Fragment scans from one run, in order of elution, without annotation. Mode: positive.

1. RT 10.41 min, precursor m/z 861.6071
[861.5991, 100] / [859.9565, 23] / [859.6138, 32] / [859.2770, 36] / [858.5818, 17]
[858.0884, 12] / [858.0536, 11] / [857.5679, 10] / [780.8884, 10] / [737.4943, 18]
[679.4727, 14] / [525.8456, 10] / [117.0918, 14] / [87.0480, 9]

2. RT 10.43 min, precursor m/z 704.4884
[702.5304, 18] / [702.4405, 14] / [686.7995, 13] / [546.3652, 13] / [366.1475, 17]
[365.1349, 100] / [315.2042, 20] / [313.2003, 15] / [296.1845, 13] / [258.1647, 14]
[233.1751, 24] / [117.0891, 38] / [87.0423, 61] / [81.0316, 21]

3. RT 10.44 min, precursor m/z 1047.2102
[1047.2072, 100] / [1045.2395, 11] / [1044.7284, 15] / [1044.6671, 4] / [1044.2225, 10]
[1024.7125, 5] / [1024.2322, 6] / [1023.6930, 5] / [823.5196, 3] / [475.2832, 3]
[365.1548, 3] / [319.2152, 3] / [200.1216, 6] / [87.0440, 8]

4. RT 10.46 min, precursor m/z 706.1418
[706.1445, 100] / [704.4910, 19] / [704.1498, 16] / [703.8108, 16] / [417.2570, 4]
[365.1332, 22] / [325.2178, 5] / [287.1848, 4] / [258.1678, 4] / [244.1679, 4]
[233.1775, 4] / [117.0908, 9] / [87.0433, 13] / [81.0291, 4]

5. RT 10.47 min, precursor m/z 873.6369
[871.7542, 5] / [871.1049, 5] / [870.6025, 10] / [870.2494, 5] / [870.1008, 10]
[849.5837, 6] / [844.5876, 4] / [706.1536, 3] / [561.5152, 11] / [560.5173, 40]
[559.5173, 100] / [337.1001, 4] / [117.0931, 4] / [101.0941, 5]

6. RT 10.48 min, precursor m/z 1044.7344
[1044.7267, 100] / [1042.7701, 16] / [1042.2408, 24] / [1041.7463, 16] / [1040.6754, 12]
[1025.2113, 10] / [1024.6987, 8] / [1024.2069, 18] / [1023.7094, 17] / [1023.6265, 9]
[766.4957, 11] / [559.5390, 10] / [117.0926, 11] / [87.0443, 52]

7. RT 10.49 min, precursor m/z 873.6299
[871.6221, 5] / [871.1114, 4] / [870.6877, 5] / [870.6059, 8] / [870.1077, 5]
[869.9477, 4] / [850.0839, 6] / [849.5884, 10] / [562.5331, 4] / [560.5184, 28]
[559.5173, 100] / [337.1132, 7] / [158.9656, 5] / [81.0324, 6]

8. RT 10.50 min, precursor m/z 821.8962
[821.8854, 100] / [820.3613, 16] / [820.3274, 14] / [820.2327, 37] / [819.9003, 53]
[819.7004, 13] / [819.5809, 19] / [818.9218, 12] / [818.5908, 20] / [746.1776, 11]
[559.5031, 17] / [355.4372, 11] / [206.1394, 11] / [87.0458, 12]

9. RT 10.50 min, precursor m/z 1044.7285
[1044.7164, 100] / [1042.2837, 21] / [1042.2437, 24] / [1024.7194, 32] / [1024.1931, 62]
[971.6666, 25] / [960.6595, 30] / [939.6107, 20] / [823.5420, 43] / [475.2916, 23]
[261.1803, 30] / [203.1282, 40] / [117.0893, 24] / [87.0457, 67]

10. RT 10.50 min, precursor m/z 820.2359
[820.2390, 76] / [818.5806, 83] / [818.2470, 49] / [818.0616, 41] / [817.5494, 42]
[816.6754, 36] / [816.5612, 45] / [816.0657, 87] / [685.4360, 38] / [562.8717, 39]
[559.5143, 83] / [319.2061, 35] / [200.1204, 36] / [87.0414, 100]

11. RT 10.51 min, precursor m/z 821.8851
[821.8860, 100] / [820.2462, 28] / [819.9119, 19] / [819.2680, 15] / [818.8925, 10]
[793.7529, 9] / [767.8734, 10] / [702.1517, 9] / [683.4757, 10] / [559.5025, 10]
[476.3010, 8] / [475.2830, 10] / [206.1499, 8] / [87.0455, 9]

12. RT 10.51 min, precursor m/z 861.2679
[861.2738, 100] / [859.6118, 23] / [859.2800, 13] / [859.1305, 5] / [858.6254, 6]
[857.5776, 4] / [679.4547, 4] / [583.8981, 7] / [559.5248, 10] / [554.8776, 6]
[505.3351, 5] / [495.3180, 4] / [467.3056, 4] / [186.1249, 4]

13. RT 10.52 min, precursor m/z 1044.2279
[1044.2316, 100] / [1042.2198, 20] / [1025.2085, 62] / [1024.7284, 38] / [1023.7196, 44]
[996.4390, 15] / [487.0225, 15] / [338.1206, 17] / [291.2134, 15] / [261.1726, 16]
[203.1263, 24] / [186.1166, 15] / [98.0712, 17] / [87.0440, 55]

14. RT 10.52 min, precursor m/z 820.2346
[820.2370, 100] / [818.5809, 53] / [816.5694, 62] / [816.0508, 67] / [771.5220, 30]
[706.4786, 38] / [706.1375, 30] / [345.2585, 40] / [233.1703, 35] / [229.1440, 42]
[226.9491, 29] / [200.1251, 41] / [132.9866, 31] / [88.8831, 33]

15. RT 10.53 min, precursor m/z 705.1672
[705.1602, 14] / [703.5589, 12] / [698.8359, 12] / [597.9075, 10] / [539.3516, 11]
[366.1438, 15] / [365.1389, 100] / [316.1985, 13] / [258.1639, 11] / [244.1675, 21]
[215.1479, 17] / [203.1277, 14] / [87.0435, 42] / [81.0306, 43]

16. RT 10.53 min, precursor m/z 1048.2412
[1048.2262, 81] / [1046.7063, 100] / [1046.5916, 7] / [1046.2474, 9] / [1045.7452, 14]
[1045.2522, 18] / [1044.7273, 17] / [1044.2412, 19] / [1024.2102, 7] / [1023.7073, 8]
[203.1274, 6] / [175.1346, 6] / [87.0445, 11] / [81.0327, 7]

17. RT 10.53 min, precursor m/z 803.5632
[803.5659, 100] / [801.9158, 11] / [801.5695, 22] / [801.2328, 25] / [800.8896, 14]
[800.2399, 8] / [799.6092, 8] / [737.4933, 9] / [655.4528, 8] / [305.8830, 9]
[244.1619, 8] / [117.0885, 12] / [99.0837, 13] / [87.0427, 13]

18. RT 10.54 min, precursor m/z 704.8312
[704.8304, 37] / [366.1404, 15] / [365.1350, 100] / [291.2125, 18] / [261.1661, 14]
[258.1687, 19] / [244.1687, 22] / [229.1455, 12] / [215.1487, 24] / [203.1267, 14]
[186.1264, 12] / [117.0899, 31] / [87.0448, 44] / [81.0326, 18]

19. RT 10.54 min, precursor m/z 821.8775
[821.8825, 100] / [820.2241, 22] / [819.9011, 35] / [819.5752, 10] / [819.2534, 9]
[818.5972, 7] / [817.5800, 11] / [803.2159, 13] / [802.8890, 11] / [763.5159, 7]
[524.3478, 7] / [255.1664, 8] / [203.1324, 7] / [87.0448, 22]

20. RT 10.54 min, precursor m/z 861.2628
[861.2620, 100] / [859.5995, 10] / [859.2594, 15] / [858.6050, 6] / [858.0786, 6]
[857.6224, 6] / [853.5754, 5] / [802.9081, 5] / [796.5378, 5] / [560.5285, 4]
[525.3424, 5] / [342.7227, 6] / [157.1164, 6] / [87.0433, 4]

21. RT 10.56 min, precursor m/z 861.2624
[861.2662, 100] / [859.6191, 16] / [859.4839, 5] / [859.2789, 13] / [858.5782, 5]
[857.6375, 7] / [496.3276, 7] / [438.7910, 5] / [438.2899, 4] / [336.6938, 4]
[325.2148, 6] / [311.7207, 5] / [117.0950, 4] / [90.9770, 4]

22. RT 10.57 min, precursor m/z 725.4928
[725.4879, 25] / [723.6017, 7] / [723.4905, 10] / [723.1588, 7] / [722.4852, 10]
[706.8186, 12] / [706.1502, 21] / [705.8024, 13] / [686.4445, 44] / [685.4401, 100]
[465.3674, 7] / [418.9929, 6] / [291.2144, 6] / [87.0444, 11]

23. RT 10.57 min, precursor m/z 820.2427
[820.2328, 100] / [818.5817, 38] / [818.2504, 35] / [817.5464, 38] / [816.5712, 51]
[816.0475, 38] / [805.9481, 17] / [785.5363, 14] / [720.3036, 18] / [583.0075, 15]
[200.1189, 20] / [157.1213, 16] / [145.0829, 17] / [87.0437, 33]

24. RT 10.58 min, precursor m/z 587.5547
[587.5485, 100] / [585.5934, 6] / [585.4410, 4] / [585.0341, 5] / [584.8849, 5]
[565.8738, 5] / [530.3442, 5] / [422.9938, 4] / [418.9657, 4] / [417.9647, 4]
[310.8709, 4] / [302.8955, 6] / [213.0751, 4] / [130.9709, 4]

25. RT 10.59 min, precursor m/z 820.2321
[820.2315, 100] / [818.5854, 38] / [818.0710, 26] / [817.6127, 24] / [817.5548, 20]
[817.0535, 30] / [816.5637, 23] / [816.0839, 36] / [786.5319, 23] / [337.1091, 17]
[203.1324, 17] / [200.1215, 21] / [101.0943, 25] / [87.0446, 31]

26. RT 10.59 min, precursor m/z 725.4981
[725.4942, 44] / [723.5041, 21] / [723.1594, 9] / [721.5189, 7] / [706.8171, 15]
[706.4951, 7] / [706.1379, 17] / [705.4552, 8] / [686.4472, 42] / [685.4390, 100]
[587.5481, 7] / [329.1782, 7] / [229.1422, 8] / [203.1266, 12]

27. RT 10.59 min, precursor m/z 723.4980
[721.5995, 7] / [721.5633, 9] / [721.5065, 13] / [720.9849, 7] / [720.4725, 7]
[686.4387, 34] / [685.4351, 100] / [663.4666, 6] / [607.4048, 6] / [545.3672, 6]
[417.2340, 7] / [337.1048, 8] / [216.9276, 6] / [87.0418, 7]

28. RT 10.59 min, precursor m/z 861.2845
[859.6137, 100] / [859.2685, 72] / [858.6119, 28] / [858.0760, 23] / [857.7626, 25]
[817.5693, 26] / [803.1992, 28] / [679.4852, 23] / [583.9111, 30] / [525.8459, 26]
[525.3580, 34] / [380.2493, 25] / [186.1284, 23] / [81.0323, 30]

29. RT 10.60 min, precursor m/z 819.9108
[819.8993, 100] / [818.2506, 59] / [818.0833, 42] / [817.5565, 36] / [817.0583, 33]
[816.5770, 63] / [816.0557, 58] / [815.5694, 28] / [786.5367, 50] / [765.5013, 28]
[417.2563, 26] / [258.1630, 30] / [203.1223, 23] / [87.0450, 65]

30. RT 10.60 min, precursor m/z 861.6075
[861.6027, 100] / [859.9552, 13] / [859.6122, 31] / [859.2810, 22] / [858.6006, 6]
[858.0901, 6] / [857.9727, 6] / [795.5488, 8] / [641.4327, 5] / [621.4321, 6]
[583.8972, 6] / [505.3392, 9] / [496.8373, 7] / [409.2737, 5]

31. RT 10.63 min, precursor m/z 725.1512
[725.1522, 100] / [723.4963, 30] / [723.1711, 15] / [722.5002, 9] / [721.5020, 10]
[687.4318, 13] / [686.4423, 37] / [685.4402, 91] / [371.2469, 8] / [244.1651, 12]
[229.1462, 10] / [200.1203, 11] / [117.0906, 15] / [87.0428, 12]

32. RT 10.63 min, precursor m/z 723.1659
[723.1668, 35] / [721.5037, 21] / [720.9577, 9] / [720.4713, 17] / [714.8748, 9]
[686.4396, 31] / [685.4372, 100] / [592.3705, 9] / [429.2960, 12] / [233.1657, 10]
[200.1185, 12] / [157.1238, 9] / [87.0439, 55] / [81.0318, 13]

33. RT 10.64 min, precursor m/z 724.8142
[724.8125, 100] / [723.1561, 32] / [722.5169, 8] / [721.5023, 10] / [721.4272, 6]
[706.1372, 10] / [686.4446, 23] / [685.4334, 70] / [337.1014, 7] / [287.1847, 7]
[273.1918, 6] / [229.1437, 10] / [203.1315, 8] / [87.0432, 29]

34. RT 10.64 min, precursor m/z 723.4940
[723.4910, 64] / [721.8462, 12] / [721.5908, 10] / [721.5024, 21] / [720.6005, 9]
[686.4415, 13] / [685.4337, 100] / [685.3799, 12] / [587.5727, 9] / [233.1755, 11]
[229.1423, 9] / [175.1340, 12] / [117.0914, 12] / [87.0419, 17]

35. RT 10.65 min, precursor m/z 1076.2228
[1076.2236, 100] / [1074.4927, 6] / [1074.2441, 12] / [1073.7238, 21] / [1073.3934, 7]
[1073.2366, 11] / [1052.7075, 13] / [1038.4668, 5] / [1001.7005, 10] / [534.3287, 4]
[475.3003, 6] / [337.1242, 6] / [229.1513, 5] / [87.0428, 10]

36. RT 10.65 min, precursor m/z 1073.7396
[1073.7441, 100] / [1053.2081, 29] / [1052.6942, 33] / [991.1736, 25] / [990.1633, 27]
[862.8242, 22] / [802.8916, 28] / [706.4911, 29] / [700.0048, 29] / [649.3986, 36]
[203.1253, 45] / [203.0902, 28] / [133.9846, 28] / [87.0435, 71]

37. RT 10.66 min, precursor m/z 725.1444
[725.1457, 100] / [723.4975, 17] / [723.1547, 19] / [722.5024, 4] / [722.4666, 3]
[721.5138, 5] / [706.8254, 4] / [687.4328, 4] / [686.4332, 13] / [685.4293, 32]
[316.1996, 4] / [258.1714, 4] / [175.1347, 3] / [87.0446, 15]

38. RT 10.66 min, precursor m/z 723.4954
[723.4929, 46] / [721.5015, 32] / [721.4556, 17] / [705.8037, 12] / [686.4385, 20]
[685.4288, 100] / [258.1616, 22] / [203.1299, 12] / [200.1239, 19] / [175.1359, 23]
[117.0921, 13] / [88.0459, 16] / [87.0428, 38] / [81.0313, 19]

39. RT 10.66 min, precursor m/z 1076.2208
[1076.2216, 100] / [1074.2417, 18] / [1073.7527, 16] / [1073.2441, 13] / [1073.1875, 4]
[1071.9246, 4] / [1053.2350, 4] / [1026.2704, 4] / [951.6383, 4] / [469.1703, 3]
[419.0760, 4] / [341.1871, 3] / [328.9556, 4] / [87.0431, 6]

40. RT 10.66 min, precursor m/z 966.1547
[966.1575, 100] / [964.1833, 13] / [963.6802, 48] / [963.2001, 32] / [962.1602, 21]
[961.6456, 19] / [943.1457, 13] / [933.6265, 11] / [930.5965, 23] / [861.2827, 12]
[488.2300, 12] / [365.1323, 15] / [306.2076, 11] / [206.1363, 14]

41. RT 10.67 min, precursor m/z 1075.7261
[1075.7216, 100] / [1073.7473, 20] / [1073.2649, 12] / [1073.2166, 6] / [1053.2188, 5]
[990.7058, 4] / [823.5475, 5] / [753.7773, 3] / [690.4676, 3] / [592.3670, 4]
[573.3715, 4] / [203.1268, 4] / [118.0896, 4] / [87.0443, 8]

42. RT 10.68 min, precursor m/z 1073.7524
[1073.7533, 100] / [1070.7761, 35] / [1069.7201, 17] / [1069.5579, 15] / [1053.2241, 21]
[1052.9639, 19] / [1052.7141, 20] / [1028.9707, 19] / [944.6328, 19] / [939.6055, 26]
[652.2073, 21] / [337.1023, 25] / [319.2163, 17] / [87.0427, 41]

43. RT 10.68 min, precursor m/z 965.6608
[965.6503, 100] / [963.6824, 42] / [963.1686, 23] / [963.0022, 11] / [962.1693, 12]
[961.8382, 18] / [961.6759, 16] / [961.2623, 10] / [961.1494, 11] / [741.7186, 10]
[507.2251, 11] / [460.8836, 10] / [296.1991, 15] / [235.1555, 11]

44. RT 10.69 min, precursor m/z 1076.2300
[1076.2255, 100] / [1074.6630, 3] / [1074.2559, 23] / [1073.7566, 20] / [1073.2544, 14]
[1073.1161, 4] / [1053.7186, 3] / [1052.7207, 5] / [1024.2136, 4] / [337.1057, 3]
[226.9517, 5] / [145.0844, 2] / [87.0441, 3] / [81.0318, 3]

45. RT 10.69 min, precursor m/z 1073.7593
[1073.7554, 100] / [1071.7505, 25] / [1071.2633, 27] / [1070.7510, 27] / [1053.7191, 26]
[994.6815, 24] / [988.4120, 20] / [952.1343, 23] / [725.4957, 20] / [591.3875, 19]
[313.1935, 17] / [291.2146, 26] / [204.1341, 18] / [87.0435, 70]

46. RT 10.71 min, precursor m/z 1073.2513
[1073.2561, 100] / [1070.7605, 33] / [1054.2109, 32] / [1053.2131, 45] / [1053.1300, 30]
[1052.7239, 50] / [880.5608, 24] / [839.1575, 24] / [371.2407, 27] / [241.1198, 27]
[229.0914, 25] / [117.0915, 26] / [101.0945, 24] / [87.0426, 49]

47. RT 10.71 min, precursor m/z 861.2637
[861.2633, 100] / [859.6136, 19] / [859.2804, 14] / [858.9443, 4] / [858.2594, 4]
[841.2266, 4] / [612.9136, 5] / [437.2823, 4] / [409.7764, 4] / [409.2706, 5]
[215.1404, 4] / [115.0764, 4] / [99.0804, 6] / [87.0451, 5]

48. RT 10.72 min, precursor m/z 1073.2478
[1073.2517, 100] / [1071.2601, 26] / [1070.2263, 10] / [1053.1906, 9] / [1052.7559, 8]
[860.2814, 8] / [399.2380, 9] / [365.1352, 8] / [313.2097, 11] / [258.1693, 9]
[239.1647, 8] / [99.0812, 7] / [87.0445, 24] / [81.0328, 9]

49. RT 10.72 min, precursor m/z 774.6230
[774.6309, 15] / [772.7289, 11] / [772.5334, 10] / [771.8804, 10] / [770.8300, 10]
[758.0474, 12] / [725.4854, 25] / [707.6288, 36] / [706.9603, 10] / [706.6340, 100]
[337.1063, 16] / [226.9536, 19] / [221.0007, 10] / [158.9662, 16]

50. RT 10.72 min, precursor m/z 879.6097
[877.9586, 77] / [877.6167, 36] / [876.6411, 60] / [870.2520, 46] / [860.9338, 100]
[747.0049, 34] / [730.4609, 40] / [554.3815, 35] / [467.8020, 51] / [341.2849, 82]
[337.1033, 56] / [268.1731, 38] / [189.0097, 34] / [185.1169, 36]

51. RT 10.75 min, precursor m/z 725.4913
[725.4846, 100] / [723.8261, 23] / [723.4958, 27] / [723.1561, 15] / [686.4427, 10]
[685.4320, 33] / [296.1922, 4] / [258.1737, 4] / [244.1660, 4] / [203.1275, 3]
[200.1228, 7] / [186.1249, 5] / [117.0922, 4] / [87.0441, 20]

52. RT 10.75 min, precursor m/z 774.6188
[772.0171, 9] / [771.6980, 7] / [771.5289, 10] / [770.6367, 6] / [729.6045, 8]
[728.6105, 9] / [708.6352, 14] / [707.6333, 55] / [706.6254, 100] / [706.4741, 9]
[704.6528, 8] / [582.8786, 7] / [337.0884, 8] / [186.1214, 7]

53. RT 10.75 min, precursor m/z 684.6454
[684.6403, 100] / [682.4692, 29] / [681.9799, 23] / [680.7480, 24] / [669.1650, 30]
[667.6376, 35] / [666.6118, 28] / [427.2727, 25] / [379.2975, 28] / [367.1341, 30]
[366.1354, 38] / [337.1130, 57] / [282.2773, 32] / [200.0571, 24]

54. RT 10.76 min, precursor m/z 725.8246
[725.8275, 100] / [724.1658, 12] / [723.8392, 17] / [723.4952, 22] / [723.1616, 15]
[687.4408, 6] / [686.4335, 9] / [685.4332, 30] / [257.1595, 6] / [247.8301, 4]
[229.1416, 7] / [203.1258, 5] / [87.0436, 10] / [81.0307, 7]

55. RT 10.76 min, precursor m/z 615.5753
[615.5775, 100] / [613.9185, 7] / [613.7349, 3] / [613.3978, 9] / [613.3460, 6]
[612.9210, 5] / [612.3883, 17] / [611.8901, 4] / [597.3818, 5] / [572.0437, 4]
[527.3422, 4] / [396.2463, 3] / [380.2520, 4] / [179.1476, 3]

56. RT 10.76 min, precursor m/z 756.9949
[756.9925, 100] / [754.5160, 13] / [754.0109, 14] / [753.5380, 16] / [733.9843, 16]
[733.4936, 15] / [631.4018, 11] / [608.3987, 11] / [365.1289, 11] / [337.0982, 16]
[258.1657, 19] / [200.9636, 13] / [186.1252, 11] / [117.0903, 15]

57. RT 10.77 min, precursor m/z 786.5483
[784.6011, 30] / [784.2108, 74] / [784.0489, 40] / [783.6561, 34] / [783.5273, 77]
[783.1863, 100] / [783.0406, 57] / [782.9337, 29] / [782.8453, 70] / [278.9145, 31]
[175.1330, 31] / [124.0857, 45] / [87.0463, 51] / [81.0294, 35]

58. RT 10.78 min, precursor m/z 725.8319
[725.8276, 100] / [724.1677, 17] / [723.8392, 15] / [723.4979, 23] / [723.1608, 14]
[686.4376, 12] / [685.4297, 24] / [244.1649, 6] / [233.1723, 7] / [229.1416, 4]
[203.1279, 5] / [186.1264, 5] / [117.0907, 6] / [87.0446, 12]

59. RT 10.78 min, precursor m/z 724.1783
[722.5005, 22] / [721.8481, 17] / [707.4429, 16] / [687.4311, 17] / [686.4358, 52]
[685.4338, 100] / [315.2022, 17] / [313.1988, 20] / [271.1499, 19] / [233.1748, 17]
[200.1237, 16] / [186.1258, 40] / [175.1285, 17] / [87.0433, 31]

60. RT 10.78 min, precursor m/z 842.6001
[841.0785, 28] / [840.9033, 24] / [840.2368, 24] / [839.7839, 21] / [838.5657, 18]
[822.2173, 24] / [821.8913, 25] / [803.2278, 18] / [708.6492, 18] / [707.6312, 58]
[706.6305, 100] / [322.2297, 18] / [205.0847, 20] / [81.0310, 27]

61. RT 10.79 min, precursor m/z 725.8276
[725.8270, 100] / [724.1777, 10] / [723.8244, 28] / [723.4983, 8] / [723.1665, 10]
[686.4376, 12] / [685.4333, 23] / [229.1428, 5] / [203.1255, 7] / [200.1212, 4]
[117.0930, 8] / [101.0698, 5] / [99.0815, 7] / [87.0428, 4]

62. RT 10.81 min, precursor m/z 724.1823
[722.5035, 21] / [721.5090, 30] / [720.4674, 20] / [687.4325, 19] / [686.4469, 48]
[685.4413, 100] / [325.2180, 26] / [313.2030, 21] / [273.1878, 18] / [244.1620, 32]
[203.1315, 28] / [175.1300, 20] / [117.0889, 64] / [87.0440, 28]

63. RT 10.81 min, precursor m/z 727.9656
[727.9744, 15] / [726.1638, 52] / [725.8286, 100] / [725.4934, 94] / [725.4150, 5]
[725.3528, 3] / [725.1473, 43] / [724.8103, 40] / [724.4965, 6] / [686.4323, 10]
[685.4285, 26] / [247.8341, 5] / [117.0895, 4] / [87.0416, 6]

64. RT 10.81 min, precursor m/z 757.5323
[756.0175, 56] / [755.6210, 65] / [755.5248, 86] / [755.4633, 58] / [754.5222, 56]
[705.6116, 50] / [649.4078, 58] / [647.4399, 58] / [325.2029, 53] / [247.8384, 62]
[226.9641, 52] / [158.9456, 52] / [101.0705, 100] / [100.0822, 50]

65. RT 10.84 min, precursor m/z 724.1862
[724.1818, 36] / [722.5194, 12] / [721.5078, 17] / [686.4381, 39] / [685.4328, 100]
[475.2780, 12] / [313.2009, 15] / [273.1885, 16] / [248.1697, 12] / [244.1673, 13]
[175.1340, 18] / [117.0928, 28] / [87.0425, 26] / [81.0314, 33]

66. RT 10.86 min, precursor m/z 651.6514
[649.6667, 2] / [649.4346, 6] / [649.3819, 3] / [648.4412, 13] / [633.3679, 2]
[630.1250, 2] / [625.6926, 2] / [438.2919, 3] / [363.9160, 3] / [351.2346, 2]
[338.1073, 20] / [337.1046, 100] / [278.9376, 2] / [250.1665, 2]

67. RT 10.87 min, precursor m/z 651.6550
[649.5438, 5] / [649.4715, 4] / [649.3859, 5] / [649.1131, 3] / [648.4417, 18]
[612.4241, 3] / [482.0892, 3] / [449.0866, 3] / [338.1080, 16] / [337.1054, 100]
[337.0499, 3] / [254.1839, 2] / [226.9485, 3] / [87.0438, 2]

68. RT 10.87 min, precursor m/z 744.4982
[744.4999, 100] / [742.8473, 38] / [742.5073, 38] / [741.9987, 14] / [726.1754, 15]
[725.8379, 16] / [365.2269, 10] / [334.8876, 10] / [273.1878, 11] / [264.1712, 9]
[200.1231, 17] / [117.0930, 12] / [90.9753, 9] / [87.0457, 35]

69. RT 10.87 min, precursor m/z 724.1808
[722.5067, 20] / [721.5895, 23] / [721.5089, 24] / [686.4451, 71] / [685.4378, 100]
[496.3379, 21] / [447.2916, 20] / [341.1986, 20] / [302.2084, 36] / [267.1768, 29]
[244.1702, 33] / [233.1784, 24] / [215.1484, 32] / [117.0921, 46]

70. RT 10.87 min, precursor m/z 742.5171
[740.4992, 49] / [739.8116, 37] / [739.5563, 29] / [739.4684, 39] / [739.0187, 39]
[738.7532, 49] / [725.8268, 55] / [725.5079, 45] / [662.5236, 29] / [661.4727, 41]
[337.1100, 33] / [295.8666, 42] / [258.1582, 53] / [87.0440, 100]

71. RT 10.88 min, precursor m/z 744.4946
[744.5052, 100] / [742.8368, 41] / [742.5053, 29] / [742.4539, 13] / [741.5328, 14]
[726.5303, 12] / [725.8264, 11] / [725.5333, 18] / [725.4732, 18] / [533.3444, 10]
[229.1389, 13] / [226.9563, 14] / [87.0445, 47] / [81.0324, 10]

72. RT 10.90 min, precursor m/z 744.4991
[744.5057, 100] / [742.8483, 31] / [742.5217, 30] / [742.3937, 6] / [741.4952, 7]
[726.8333, 7] / [725.8399, 7] / [725.5059, 7] / [725.1453, 11] / [646.7943, 6]
[612.9496, 9] / [473.3316, 9] / [203.1290, 7] / [81.0293, 9]

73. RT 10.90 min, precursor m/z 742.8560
[742.8551, 70] / [741.1816, 84] / [739.6008, 34] / [739.5308, 41] / [738.7098, 36]
[705.4601, 30] / [689.7541, 34] / [676.6277, 42] / [615.5819, 30] / [371.9409, 30]
[365.2270, 32] / [315.2046, 31] / [229.1391, 37] / [87.0446, 100]

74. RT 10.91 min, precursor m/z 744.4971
[744.4949, 100] / [742.8480, 17] / [742.5042, 8] / [742.0042, 4] / [741.4896, 5]
[741.1962, 4] / [740.8619, 4] / [740.5048, 4] / [725.8200, 5] / [533.3245, 4]
[287.6980, 4] / [258.1635, 5] / [233.1756, 5] / [87.0451, 26]

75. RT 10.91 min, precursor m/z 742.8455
[742.8364, 100] / [740.8496, 27] / [739.5024, 23] / [739.2991, 23] / [725.5195, 23]
[713.4718, 34] / [387.2337, 23] / [337.1042, 21] / [258.1709, 19] / [257.1701, 25]
[203.1266, 22] / [200.1237, 32] / [87.0447, 85] / [81.0312, 20]

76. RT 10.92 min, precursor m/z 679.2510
[677.4081, 45] / [676.4460, 6] / [675.9534, 5] / [663.4526, 4] / [631.4012, 4]
[496.2709, 4] / [495.8486, 4] / [439.2077, 7] / [394.1698, 5] / [366.1436, 26]
[365.1373, 100] / [362.9396, 5] / [338.1122, 15] / [337.1061, 68]

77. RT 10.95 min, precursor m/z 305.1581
[305.1566, 100] / [303.1327, 3] / [303.0024, 3] / [265.0787, 2] / [262.9508, 3]
[255.1038, 2] / [238.9512, 3] / [226.9939, 3] / [91.0546, 8]

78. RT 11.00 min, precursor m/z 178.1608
[178.1597, 100] / [149.1205, 14] / [149.0755, 2] / [136.1066, 1] / [134.0990, 1]

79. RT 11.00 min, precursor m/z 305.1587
[305.1566, 100] / [303.1833, 2] / [303.1523, 5] / [303.0758, 3] / [237.0344, 2]
[212.2417, 3] / [203.0723, 3] / [190.0934, 2] / [118.9696, 2] / [90.9734, 2]
[82.9424, 4] / [80.9473, 3]

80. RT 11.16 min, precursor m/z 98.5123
[97.0105, 14] / [96.0104, 94] / [95.0018, 2] / [90.9895, 3] / [90.9470, 11]
[89.0017, 2] / [87.9996, 2] / [87.9773, 2] / [87.0715, 2] / [87.0046, 100]
[86.0061, 6] / [81.9168, 3]

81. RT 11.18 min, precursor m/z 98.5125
[97.0105, 25] / [96.0096, 100] / [95.0117, 8] / [87.0039, 83] / [86.0060, 3]
[80.9735, 6] / [78.0017, 3] / [77.9883, 2]

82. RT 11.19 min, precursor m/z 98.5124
[97.0098, 22] / [96.0092, 75] / [93.0029, 3] / [90.9480, 13] / [88.9555, 3]
[88.0091, 7] / [87.0044, 100] / [86.0057, 3] / [80.9708, 6] / [78.0002, 7]

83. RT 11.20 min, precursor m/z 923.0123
[923.0146, 100] / [790.9931, 7] / [789.9915, 54] / [678.9728, 9] / [677.9751, 31]
[565.9624, 19] / [545.9567, 10] / [453.9494, 8] / [433.9458, 7] / [339.9436, 9]
[321.9278, 9] / [319.9339, 6] / [247.9325, 20] / [229.9203, 7]

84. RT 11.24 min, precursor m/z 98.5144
[97.0126, 21] / [96.1129, 5] / [96.0102, 73] / [95.0082, 6] / [90.9478, 17]
[90.9290, 4] / [89.8631, 9] / [88.9318, 5] / [87.0046, 100] / [80.9735, 5]
[78.0000, 18]

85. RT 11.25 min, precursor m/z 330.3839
[318.8952, 6] / [315.3617, 5] / [305.8362, 5] / [293.8825, 5] / [282.8865, 16]
[281.8958, 5] / [278.8877, 5] / [273.8971, 6] / [268.8924, 17] / [266.8870, 5]
[264.8719, 7] / [236.8792, 6] / [150.0601, 5] / [149.0603, 100]

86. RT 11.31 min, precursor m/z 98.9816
[98.9840, 100] / [97.0116, 3] / [96.0099, 21] / [90.9490, 5] / [88.0088, 5]
[87.0490, 2] / [87.0042, 12] / [78.9987, 1]

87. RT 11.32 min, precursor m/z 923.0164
[923.0110, 100] / [790.9889, 8] / [789.9852, 49] / [678.9856, 6] / [677.9799, 33]
[565.9655, 17] / [543.9655, 6] / [453.9481, 6] / [433.9400, 5] / [431.9467, 5]
[321.9225, 8] / [248.9171, 6] / [247.9337, 15] / [245.9396, 9]

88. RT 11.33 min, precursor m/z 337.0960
[332.8044, 10] / [330.8487, 100] / [329.8468, 10] / [319.8839, 10] / [314.8727, 17]
[312.8985, 15] / [312.8354, 13] / [307.3731, 9] / [290.0977, 10] / [279.8969, 11]
[253.1635, 10] / [250.8870, 31] / [209.8345, 10] / [98.9833, 13]

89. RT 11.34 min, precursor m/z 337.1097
[332.8846, 12] / [330.8454, 100] / [323.8640, 7] / [318.8494, 11] / [317.8269, 7]
[314.8414, 8] / [312.8390, 14] / [295.2176, 6] / [268.8922, 11] / [267.8853, 6]
[252.9199, 6] / [250.8831, 12] / [208.8568, 5] / [98.9850, 26]

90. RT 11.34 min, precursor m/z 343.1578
[334.8477, 7] / [330.8677, 7] / [318.8932, 11] / [309.8847, 8] / [308.3832, 10]
[305.8781, 7] / [292.3517, 8] / [290.8864, 8] / [288.8680, 7] / [276.8961, 7]
[268.8315, 7] / [164.0790, 10] / [163.0746, 100] / [105.0329, 29]

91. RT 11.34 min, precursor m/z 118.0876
[118.0861, 100] / [94.9430, 7] / [76.9335, 8]

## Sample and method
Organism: Homo sapiens
Instrument: maXis
This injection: material: feces
Study: Danone fermentation study
